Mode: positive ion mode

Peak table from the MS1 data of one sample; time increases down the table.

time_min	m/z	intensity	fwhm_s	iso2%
3.80	572.486	1.0e4	2	-
3.80	835.779	6.8e3	2	-
3.81	819.056	5.6e3	3	-
3.82	204.174	5.9e3	2	-
3.82	126.994	5.2e3	5	-
3.82	844.656	1.2e4	3	-
3.82	843.856	8.1e3	2	-
3.83	844.253	2.5e4	2	-
3.83	844.051	2.0e4	2	-
3.83	844.453	2.0e4	3	-
3.83	697.984	9.0e3	2	-
3.83	705.570	8.3e3	3	-
3.83	697.782	8.0e3	2	-
3.83	705.369	7.6e3	2	-
3.83	843.845	7.5e3	2	-
3.83	844.852	7.1e3	2	-
3.83	881.461	6.9e3	3	-
3.83	733.013	6.7e3	3	-
3.83	698.184	6.6e3	2	-
3.83	852.036	5.8e3	2	-
3.83	705.772	5.8e3	2	-
3.83	871.729	2.2e4	2	-
3.83	881.715	6.7e3	2	-
3.83	733.684	6.0e3	3	-
3.83	236.999	5.5e3	3	-
3.84	892.987	8.5e3	2	-
3.84	815.031	5.5e3	3	-
3.84	465.212	5.3e3	3	-
3.84	807.638	1.2e4	2	-
3.84	807.444	1.1e4	2	-
3.84	815.229	6.5e3	2	-
3.84	808.043	6.1e3	2	-
3.84	886.804	6.0e3	3	-
3.84	679.357	5.5e3	2	-
3.85	785.046	2.4e4	3	-
3.85	786.043	1.1e4	3	-
3.85	598.777	9.4e3	3	-
3.85	807.836	9.1e3	3	-
3.85	598.528	6.0e3	2	-
3.85	758.568	1.5e4	22	-
3.85	598.521	6.4e3	3	-
3.85	749.885	6.2e3	3	-
3.86	866.867	2.1e4	2	-
3.86	867.072	2.0e4	2	-
3.86	866.665	1.7e4	3	-
3.86	255.945	1.3e4	8	-
3.86	272.936	8.8e3	3	-
3.86	622.946	7.4e3	2	-
3.86	866.467	7.1e3	2	-
3.86	777.924	6.5e3	3	-
3.86	742.658	5.9e3	3	-
3.86	867.266	1.3e4	2	-
3.86	778.182	8.2e3	2	-
3.86	622.744	7.8e3	2	-
3.86	622.542	5.6e3	3	-
3.87	784.581	7.1e3	24	-
3.87	906.488	6.4e3	2	-
3.88	255.942	1.3e4	3	-
3.89	853.125	1.2e4	2	-
3.89	853.459	7.9e3	2	-
3.89	724.387	5.5e3	2	-
3.89	803.414	5.3e3	2	-
3.90	943.306	6.1e3	3	-
3.90	759.569	6.1e3	24	-
3.90	822.264	5.1e3	2	-
3.90	786.423	1.1e4	3	-
3.90	786.255	8.5e3	2	-
3.90	943.506	8.5e3	3	-
3.90	786.759	7.3e3	3	-
3.90	943.706	6.9e3	2	-
3.90	822.442	6.6e3	3	-
3.90	943.906	5.8e3	2	-
3.90	986.723	5.1e3	3	-
3.91	698.886	1.2e4	2	-
3.91	663.613	7.9e3	2	-
3.91	782.563	7.5e3	29	-
3.91	931.498	6.5e3	3	-
3.91	663.359	5.8e3	3	-
3.91	884.145	5.6e3	2	-
3.92	699.134	1.8e4	2	-
3.92	698.879	1.1e4	3	-
3.92	751.699	7.3e3	4	-
3.92	655.354	6.5e3	2	-
3.92	567.095	5.8e3	2	-
3.92	446.206	5.3e3	2	-
3.93	819.192	8.1e3	2	-
3.93	782.570	7.0e3	2	-
3.93	908.499	6.8e3	3	-
3.93	819.441	5.7e3	3	-
3.93	708.614	5.6e3	3	-
3.93	815.824	2.0e4	3	-
3.93	908.742	1.5e4	2	-
3.93	908.990	1.5e4	2	-
3.93	679.526	1.1e4	3	-
3.93	582.882	9.0e3	3	-
3.93	582.736	6.5e3	3	-
3.93	823.216	5.9e3	3	-
3.94	679.691	3.0e4	3	-
3.94	815.625	2.5e4	3	-
3.94	680.193	2.0e4	3	-
3.94	815.426	1.9e4	2	-
3.94	815.227	8.3e3	3	-
3.94	909.492	7.1e3	2	-
3.94	908.484	7.1e3	2	-
3.94	823.418	6.5e3	2	-
3.94	583.169	6.0e3	3	-
3.95	288.218	8.5e3	2	-
3.96	771.826	6.8e3	2	-
3.96	399.770	7.4e3	24	-
3.96	643.360	6.2e3	3	-
3.96	643.529	6.1e3	3	-
3.96	772.233	6.0e3	2	-
3.98	760.582	1.9e4	25	-
3.99	255.942	1.2e4	4	-
4.01	177.955	5.3e3	3	-
4.01	316.051	1.4e4	2	-
4.01	318.877	1.3e4	1	-
4.01	101.950	1.1e4	103	-
4.01	273.953	6.9e3	45	-
4.02	255.945	1.2e4	5	-
4.03	777.428	5.1e3	2	-
4.07	847.112	1.4e4	3	-
4.07	846.947	1.3e4	3	-
4.07	847.446	7.8e3	2	-
4.09	805.696	6.5e3	2	-
4.09	126.991	5.1e3	7	-
4.10	255.942	1.1e4	5	-
4.13	296.116	1.1e4	2	-
4.14	299.110	8.5e3	3	-
4.17	375.234	6.6e3	3	-
4.18	368.239	5.2e3	2	-
4.19	272.936	8.4e3	8	-
4.20	213.146	1.0e4	2	-
4.21	177.951	5.5e3	26	-
4.21	357.138	5.2e3	4	-
4.21	861.988	5.1e3	2	-
4.21	471.182	1.9e4	2	-
4.23	261.110	7.3e3	2	-
4.23	236.999	6.1e3	13	-
4.27	290.074	1.0e4	4	-
4.27	231.907	7.4e3	31	-
4.27	292.073	5.3e3	3	-
4.28	479.141	2.9e4	3	107
4.28	202.216	9.5e3	2	-
4.31	255.945	1.1e4	3	-
4.31	353.229	5.6e3	3	-
4.34	262.239	1.5e4	2	-
4.35	199.187	1.1e4	4	-
4.38	430.293	8.7e3	2	-
4.38	412.280	1.1e4	3	-
4.38	430.298	7.5e3	2	-
4.40	246.151	1.7e4	4	-
4.40	255.942	1.2e4	4	-
4.42	126.992	5.6e3	16	-
4.43	210.183	5.5e3	3	-
4.46	237.002	5.7e3	2	-
4.46	272.936	8.4e3	3	-
4.48	464.282	6.1e3	3	-
4.48	236.999	6.1e3	6	-
4.50	927.346	6.1e3	4	-
4.50	218.151	5.9e3	3	-
4.51	255.945	1.2e4	7	-
4.51	927.222	6.3e3	4	-
4.51	362.886	2.9e4	2	-
4.51	241.976	2.2e4	2	-
4.51	188.918	1.5e4	1	-
4.51	318.877	1.4e4	2	-
4.51	316.050	1.4e4	2	-
4.51	231.907	9.5e3	14	-
4.51	77.037	5.6e3	2	-
4.51	192.939	5.1e3	3	-
4.53	126.989	6.0e3	3	-
4.56	760.587	6.5e3	4	-
4.56	557.218	7.7e3	2	-
4.57	143.997	3.4e4	30	-
4.57	177.951	5.3e3	60	-
4.60	287.173	7.7e3	3	-
4.61	316.246	5.4e3	2	-
4.62	255.942	1.4e4	15	-
4.62	367.133	7.9e3	3	-
4.63	236.999	6.3e3	10	-
4.64	126.991	6.2e3	20	-
4.65	250.177	1.2e4	7	-
4.67	301.073	5.8e3	33	-
4.69	271.188	1.2e4	3	-
4.71	225.195	2.6e4	3	-
4.72	223.063	5.7e3	3	-
4.73	292.153	2.1e4	2	-
4.73	292.150	2.1e4	3	-
4.74	123.040	1.5e4	307	-
4.76	156.041	1.1e4	272	-
4.76	231.907	7.9e3	53	-
4.76	165.046	7.5e3	135	-
4.77	272.936	8.7e3	3	-
4.78	236.999	6.6e3	13	-
4.78	184.002	1.4e4	225	-
4.80	255.942	1.2e4	6	-
4.81	82.014	7.3e3	209	-
4.83	355.261	1.2e4	3	-
4.83	239.966	9.3e3	73	-
